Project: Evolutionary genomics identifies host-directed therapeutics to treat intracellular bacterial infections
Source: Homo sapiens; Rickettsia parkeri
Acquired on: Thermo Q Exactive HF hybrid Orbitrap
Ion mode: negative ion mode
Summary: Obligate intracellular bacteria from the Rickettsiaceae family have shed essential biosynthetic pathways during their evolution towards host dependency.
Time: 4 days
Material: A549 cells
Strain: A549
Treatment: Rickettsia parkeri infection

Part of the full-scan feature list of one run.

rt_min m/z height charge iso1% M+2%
6.66 624.5581 3.7e6 1 43 9
6.67 610.5423 2.3e6 1 41 10
6.73 744.5566 1.1e8 1 47 12
6.73 752.5606 1.7e7 1 51 -
6.73 651.5215 4.4e6 - - -
6.73 1490.1171 4.0e6 1 95 42
6.73 637.5056 2.8e6 1 39 -
6.73 714.5455 2.1e6 1 49 -
6.77 857.6794 2.0e6 1 64 20
6.78 794.5720 2.7e6 1 47 -
6.80 770.5718 1.1e7 1 51 14
6.80 820.5877 3.5e6 1 52 14
6.81 842.6303 1.9e6 - - -
6.83 692.3412 2.6e7 1 35 7
6.83 856.6456 3.1e6 1 43 -
6.83 755.5766 1.8e6 1 33 8
6.85 830.6299 1.1e7 1 50 -
6.85 816.6142 7.1e6 1 50 -
6.88 806.6297 9.5e6 1 53 14
6.89 778.5767 7.0e6 1 51 23
6.89 792.6140 6.6e6 1 46 14
6.89 752.5613 4.3e7 1 48 14
6.92 609.5582 5.2e6 1 41 11
6.92 623.5741 6.1e6 1 45 10
6.93 529.4629 7.0e6 1 39 8
6.93 626.5486 4.5e6 1 43 10
6.95 833.6489 7.1e6 1 30 -
6.97 818.6300 9.0e6 1 53 14
6.98 832.6455 1.4e7 - - -
6.98 702.5456 1.9e6 - - -
7.03 858.6606 2.6e6 1 55 -
7.04 844.6457 1.9e6 1 46 10
7.05 728.5614 4.3e7 1 46 12
7.08 796.5874 5.2e6 1 53 14
7.08 778.5765 4.0e6 1 53 -
7.11 677.5368 2.0e6 1 50 -
7.12 871.6922 4.7e7 1 54 16
7.12 857.6769 2.9e7 1 55 17
7.14 854.6769 3.1e6 1 51 -
7.14 529.4627 7.4e7 1 38 8
7.14 845.6770 1.4e7 1 54 16
7.14 831.6613 8.6e6 1 53 15
7.17 754.5763 9.6e6 1 50 -
7.19 897.7086 1.8e6 1 56 18
7.20 874.6558 4.7e6 1 55 16
7.20 423.4208 5.3e6 1 31 5
7.22 861.6415 3.5e6 1 47 -
7.23 798.6465 2.2e6 1 53 16
7.23 844.6518 2.0e6 1 52 -
7.24 900.6715 4.1e6 1 64 17
7.24 872.6399 3.9e6 1 47 -
7.24 886.6544 2.7e6 - - -
7.27 756.5885 2.2e6 1 42 -
7.28 822.6044 1.9e6 - - -
7.29 653.5372 7.3e6 1 44 10
7.29 639.5213 3.6e6 1 40 11
7.29 706.5276 3.6e6 1 44 19
7.29 629.4925 2.1e6 1 41 35
7.29 636.5218 1.9e6 1 43 13
7.30 703.5528 1.2e7 1 46 14
7.30 689.5371 7.5e6 1 47 13
7.30 686.5376 4.5e6 1 43 12
7.30 860.6396 3.6e6 - - -
7.30 656.5119 2.5e6 1 37 12
7.30 679.5086 2.4e6 1 47 39
7.30 723.5906 2.4e6 - - -
7.30 746.5718 2.0e6 1 49 15
7.31 887.6580 5.6e6 1 52 18
7.31 870.6653 3.3e6 - - -
7.32 884.6845 9.2e6 1 57 13
7.32 824.6620 2.7e6 1 57 17
7.32 697.5746 1.8e6 - - -
7.33 682.5293 2.1e6 1 54 16
7.34 871.6622 9.0e6 1 46 -
7.34 665.5374 6.0e6 1 48 11
7.34 926.6878 2.3e6 - - -
7.35 679.5529 1.2e7 1 45 -
7.35 873.7092 7.9e6 1 57 19
7.35 844.6454 3.8e6 - - -
7.35 766.3783 3.6e6 1 43 12
7.35 662.5378 3.3e6 1 49 12
7.36 868.6902 1.6e7 1 55 16
7.36 769.3527 1.2e7 1 39 10
7.36 772.5875 7.9e6 1 53 17
7.36 678.6053 2.9e6 1 47 16
7.37 780.5929 1.5e7 1 50 16
7.37 854.6745 6.9e6 1 56 19
7.37 681.5813 4.4e6 1 49 -
7.37 655.5648 3.8e6 1 42 12
7.37 847.6929 3.4e6 1 53 12
7.37 833.6777 2.3e6 1 51 15
7.37 652.5898 2.0e6 1 47 13
7.37 842.6745 4.9e6 1 55 12
7.38 845.6477 5.1e6 1 57 26
7.39 848.6188 3.9e6 1 61 18
7.39 828.6590 1.9e6 1 58 -
7.42 871.6973 4.6e6 1 50 -
7.42 822.6039 3.0e6 1 61 -
7.44 885.7098 2.7e6 1 58 18
7.45 798.6035 8.6e6 1 50 -
7.45 824.6193 2.2e6 - - -
7.45 707.5958 1.4e7 1 46 12
7.45 704.6213 7.8e6 1 47 12
7.45 680.5791 2.9e6 - - -
7.46 527.4475 1.1e7 1 38 -
7.46 690.6054 4.6e6 1 51 13
7.47 859.6940 9.2e6 1 54 17
7.47 845.6796 6.1e6 1 52 -
7.49 884.6827 2.2e6 - - -
7.52 720.3728 2.0e7 1 36 9
7.54 858.6667 3.3e6 1 42 -
7.54 875.6560 2.2e6 1 49 21
7.55 872.6852 7.4e6 1 60 17
7.55 812.6627 2.3e6 1 54 19
7.57 889.7039 6.4e6 1 56 17
7.59 875.6909 3.3e6 1 57 17
7.60 1194.8109 2.5e6 1 68 28
7.61 690.6054 2.6e6 1 52 -
7.62 707.5961 1.0e7 1 47 11
7.62 860.6765 5.9e6 1 55 15
7.62 704.6214 4.3e6 1 46 13
7.62 846.6610 4.2e6 1 59 17
7.62 654.5812 2.4e6 1 45 10
7.62 680.5788 2.0e6 - - -
7.63 705.5693 2.8e6 1 43 -
7.63 681.5806 2.4e6 1 51 15
7.67 727.6200 2.0e6 - - -
7.70 756.5926 1.2e7 1 48 16
7.70 725.6065 6.7e6 1 46 -
7.70 695.5959 4.4e6 - - -
7.70 698.5873 2.4e6 - - -
7.71 699.5905 7.6e6 1 46 13
7.72 782.6083 4.2e6 1 50 -
7.72 672.5717 2.0e6 1 48 34
7.73 885.7092 5.3e6 - - -
7.74 899.7245 6.9e6 1 58 19
7.76 696.6164 2.9e6 1 48 15
7.76 636.5944 2.1e6 1 49 -
7.76 682.6003 1.9e6 1 50 12
7.76 856.6924 4.1e6 1 46 15
7.78 688.5536 6.4e6 1 45 12
7.79 859.6930 3.7e7 1 56 -
7.79 874.7116 3.2e7 1 31 5
7.79 705.5688 2.2e7 1 49 12
7.79 691.5531 1.6e7 1 45 13
7.82 873.7083 5.9e7 - - -
7.82 861.6993 6.5e6 - - -
7.82 799.6615 2.6e6 1 51 -
7.82 722.6318 6.9e6 1 46 13
7.82 708.6157 4.4e6 1 50 14
7.82 662.6101 4.4e6 1 46 13
7.82 955.7139 2.1e6 1 60 -
7.82 941.6970 2.1e6 1 57 19
7.85 928.7032 4.5e6 1 58 19
7.85 914.6866 3.4e6 - - -
7.85 746.6428 1.8e6 1 43 -
7.85 725.6063 7.0e6 1 46 13
7.85 698.5872 1.8e6 - - -
7.86 910.7121 3.1e6 1 54 63
7.86 902.6886 2.2e6 - - -
7.87 915.6906 2.8e6 1 50 15
7.88 886.7010 5.1e7 1 55 17
7.88 872.6853 1.8e7 - - -
7.88 826.6782 1.5e7 1 51 17
7.88 968.7038 3.8e6 1 54 18
7.88 940.6682 1.9e6 - - -
7.89 889.6741 2.7e7 1 55 19
7.89 862.6564 7.4e6 1 60 44
7.94 681.5688 2.5e6 1 46 -
7.96 725.6063 8.1e6 1 49 13
7.96 698.5870 2.8e6 1 52 34
7.98 451.4523 4.3e6 1 29 7
7.99 682.5930 1.1e7 - - -
7.99 896.7217 3.5e6 1 58 18
7.99 730.6479 2.0e6 - - -
8.00 709.6113 4.6e7 1 45 11
8.00 826.6350 9.5e6 1 55 16
8.00 689.6213 9.1e6 1 42 12
8.00 722.6320 3.3e6 1 49 16
8.02 794.4096 3.7e6 1 39 14
8.02 861.7085 2.9e6 - - -
8.02 706.6368 4.2e7 1 49 11
8.02 692.6209 2.5e7 1 49 14
8.02 800.6190 6.9e6 1 51 -
8.02 646.6149 4.9e6 1 47 14
8.02 876.6501 1.9e6 1 62 16
8.04 683.5956 1.6e7 1 47 14
8.04 797.3841 1.0e7 1 39 11
8.04 875.7243 3.8e6 1 57 21
8.04 707.5880 2.4e6 1 41 -
8.04 847.6647 2.1e6 - - -
8.05 870.7058 2.9e7 1 56 17
8.05 856.6901 1.1e7 1 58 20
8.05 680.6210 1.0e7 1 47 12
8.05 810.6817 3.0e6 1 55 18
8.05 663.6066 2.5e6 - - -
8.05 853.6909 2.2e6 1 53 23
8.05 850.6343 6.0e6 1 57 29
8.05 666.6053 5.9e6 1 55 15
8.06 873.6771 8.8e6 1 58 14
8.06 846.6610 4.2e6 - - -
8.06 690.6429 3.7e6 1 51 -
8.06 656.5766 2.9e6 1 44 36
8.06 650.6102 2.8e6 1 44 10
8.06 676.6260 2.8e6 1 51 14
8.06 952.7076 2.4e6 1 59 -
8.06 686.5862 1.9e6 1 51 33
8.07 713.6057 5.3e6 1 46 13
8.11 735.6270 4.9e6 1 48 12
8.11 732.6538 2.3e6 1 47 -
8.13 887.7265 4.5e6 1 64 20
8.13 873.7121 3.1e6 1 61 -
8.18 748.4040 1.3e7 1 37 10
8.19 900.7156 3.7e6 1 54 16
8.22 888.7082 2.2e6 - - -
8.26 711.6239 2.6e6 1 39 11
8.29 709.6114 1.2e7 1 45 -
8.29 784.6240 4.1e6 1 51 -
8.29 692.6207 2.5e6 1 53 -
8.29 682.5924 2.4e6 1 53 37
8.30 706.6368 4.6e6 1 52 -
8.32 1343.9022 5.8e6 1 84 38
8.32 723.6274 3.4e6 - - -
8.33 753.6376 1.9e6 1 49 -
8.36 727.6219 3.1e7 1 49 14
8.36 697.6113 8.7e6 1 44 11
8.36 694.6366 5.7e6 1 46 -
8.36 680.6209 3.4e6 1 55 -
8.36 916.7024 2.4e6 - - -
8.36 670.5923 2.0e6 1 40 34
8.36 884.7216 2.0e6 1 52 16
8.37 724.6478 1.7e7 1 52 14
8.37 700.6026 1.0e7 1 49 37
8.37 664.6257 1.0e7 1 47 13
8.37 748.6582 3.4e6 1 44 -
8.37 930.7191 3.2e6 1 58 20
8.37 824.6095 1.8e6 1 63 -
8.37 778.6205 1.8e6 1 51 17
8.38 710.6321 8.8e6 1 52 14
8.40 1369.9175 4.8e6 1 84 39
8.43 901.7404 4.3e6 1 59 18
8.43 942.7185 3.5e6 1 62 22
8.43 887.7252 3.2e6 1 58 18
8.44 956.7340 4.8e6 1 65 22
8.48 723.6273 1.9e6 1 51 14
8.50 914.7328 4.0e6 1 58 10
8.50 917.7061 3.1e6 1 51 21
8.50 1395.9336 2.9e6 1 81 40
8.57 854.6663 3.9e6 1 59 17
8.62 737.6430 1.2e7 1 53 13
8.62 710.6239 3.3e6 - - -
8.62 828.6507 1.0e7 1 53 15
8.64 734.6685 6.9e6 1 51 13
8.64 825.4159 5.8e6 1 40 10
8.64 666.6419 2.1e6 1 43 15
8.65 720.6523 4.7e6 1 54 -
8.65 898.7374 2.8e6 1 51 16
8.66 711.6269 3.8e7 1 52 12
8.66 684.6079 1.2e7 1 45 34
8.67 1345.9179 9.4e6 1 82 35
8.67 649.6332 2.7e6 1 24 -
8.68 694.6365 2.7e7 1 51 14
8.69 708.6524 4.5e7 1 49 13
8.70 691.6371 1.1e7 - - -
8.70 648.6304 5.1e6 - - -
8.70 675.6422 2.4e6 1 46 13
8.70 479.4834 2.2e6 1 36 7
8.71 1393.9146 4.5e6 - - -
8.71 685.4642 2.0e6 2 76 -
8.72 1371.9333 4.1e7 1 84 38
8.72 678.6416 6.3e6 1 51 13
8.73 692.6579 8.2e6 1 55 -
8.73 1394.9180 3.6e6 - - -
8.73 1421.9455 2.7e6 1 83 -
8.79 776.4352 5.5e6 1 40 10
8.81 1397.9487 2.7e7 1 83 38
8.81 1419.9309 3.5e6 1 89 -
8.88 1423.9654 1.1e7 - - -
8.88 1445.9467 1.9e6 - - -
8.90 1424.9686 9.9e6 1 50 -
8.90 713.6428 1.9e6 1 45 14
8.92 1385.9491 5.5e6 1 86 40
8.97 1449.9782 3.3e6 1 92 -
8.97 708.6523 2.2e6 1 57 -
8.97 725.6427 7.8e6 1 49 13
8.97 755.6532 2.5e6 1 49 21
8.98 698.6236 1.9e6 1 47 36
8.99 722.6682 3.5e6 1 54 13
8.99 1411.9659 3.0e6 1 84 45
9.02 958.7497 2.1e6 1 61 -
9.07 1373.9494 1.7e7 1 83 39
9.09 1421.9467 6.0e6 1 88 -
9.10 1399.9646 8.3e7 1 86 40
9.11 491.3597 3.6e6 1 35 10
9.12 699.4796 3.7e6 2 97 -
9.19 1425.9809 4.3e7 1 89 43
9.19 1447.9622 4.0e6 1 95 -
9.19 712.4878 1.8e6 2 86 -
9.20 856.6816 2.7e6 1 60 18
9.22 680.6573 7.1e6 1 51 12
9.22 677.6578 2.6e6 1 45 12
9.23 694.6730 9.9e6 1 51 13
9.24 697.6478 2.6e6 1 47 13
9.25 1387.9651 2.1e6 1 84 41
9.26 1451.9965 1.3e7 1 90 47
9.27 736.6839 3.9e6 1 50 17
9.27 722.6679 2.5e6 1 55 17
9.28 739.6585 5.7e6 1 49 12
9.28 1473.9780 2.0e6 1 88 -
9.29 1414.9848 9.3e6 1 44 15
9.31 1413.9815 1.0e7 - - -
9.33 1478.0117 2.2e6 1 94 -
9.36 1439.9967 3.2e6 1 90 42
9.41 1375.9639 3.5e6 1 82 37
9.41 1423.9622 2.3e6 1 87 -
9.43 1401.9798 2.1e7 1 87 38
9.47 1449.9774 6.5e6 1 89 -
9.48 1427.9966 7.3e7 1 89 43
9.48 713.4955 3.2e6 2 81 -
9.53 1454.0116 2.1e7 1 90 42
9.55 1475.9932 2.7e6 1 92 -
9.62 1480.0278 3.8e6 1 95 45
9.65 1442.0127 5.3e6 1 83 43
9.75 1425.9788 1.8e6 1 80 -
9.77 1403.9958 8.8e6 1 85 41
9.80 1430.0122 9.1e6 1 89 42
9.83 1456.0278 2.3e7 1 88 43
9.83 1478.0090 3.9e6 1 92 47
11.17 293.1761 5.8e6 1 19 2
11.20 377.2730 9.9e6 1 22 -
12.00 506.3777 3.3e6 - - -
12.02 391.2888 2.4e7 1 26 -
12.02 505.3756 9.2e6 - - -
12.11 463.3285 4.9e6 1 32 -
12.12 1058.8986 1.9e6 1 68 25
12.12 283.2642 1.1e7 1 20 3
12.12 255.2329 9.5e6 1 17 -
12.17 1073.8459 2.5e6 1 83 49
12.18 530.4664 3.6e6 - - -
12.21 281.2486 8.8e6 - - -
12.22 253.2173 3.7e6 - - -
12.23 473.4001 6.3e6 1 35 -
12.24 1115.8937 4.2e6 1 86 53
12.25 529.4630 9.3e6 - - -
12.28 282.2520 1.8e6 - - -
12.51 325.1842 7.7e6 - - -
12.51 339.1998 4.3e6 - - -
12.51 297.1529 2.8e6 1 20 2
12.52 433.3355 4.4e6 - - -
12.53 265.1479 2.8e6 - - -
12.54 311.1687 7.9e6 - - -
12.65 287.9944 2.8e6 1 15 -
12.75 373.0108 2.5e6 1 11 -
12.75 358.9953 1.9e6 - - -
